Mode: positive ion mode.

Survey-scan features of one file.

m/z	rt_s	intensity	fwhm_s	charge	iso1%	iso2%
617.243	690	1.4e1	6	-	-	-
542.318	690	3.7e1	3	-	-	-
633.205	690	1.7e1	8	-	-	-
288.138	690	1.2e1	6	-	-	-
406.181	690	1.1e1	3	-	-	-
309.049	690	1.0e1	3	-	-	-
453.263	691	1.5e1	3	-	-	-
512.257	691	1.2e1	5	-	-	-
497.318	691	5.6e1	4	-	-	-
452.253	691	4.2e1	12	-	-	-
569.248	691	2.7e1	7	-	-	-
511.264	691	2.3e1	7	-	-	-
184.992	691	2.2e1	4	-	-	-
115.970	691	1.8e1	8	-	-	-
113.017	691	1.5e1	6	-	-	-
1024.623	691	1.4e1	6	-	-	-
598.321	692	2.1e1	9	-	-	-
997.638	692	1.4e1	3	-	-	-
560.208	692	1.0e1	3	-	-	-
571.248	692	2.3e1	3	-	-	-
515.343	693	2.4e1	5	-	-	-
1009.495	693	1.2e1	4	-	-	-
229.060	693	1.7e1	8	-	-	-
102.097	693	1.2e1	9	-	-	-
182.964	694	1.0e1	5	-	-	-
286.134	694	9.1e0	7	-	-	-
186.972	694	2.3e1	7	-	-	-
480.302	695	4.8e1	6	-	-	-
158.970	695	3.4e1	5	-	-	-
527.247	695	3.1e1	6	-	-	-
619.274	695	3.0e1	5	-	-	-
562.190	695	1.1e1	4	-	-	-
141.000	695	1.8e1	6	-	-	-
1011.518	696	1.6e1	5	-	-	-
141.006	696	1.2e1	5	-	-	-
112.519	696	1.2e1	10	-	-	-
469.132	696	1.6e1	3	-	-	-
534.368	696	1.0e1	4	-	-	-
580.303	697	3.5e1	9	-	-	-
338.287	697	2.8e1	3	-	-	-
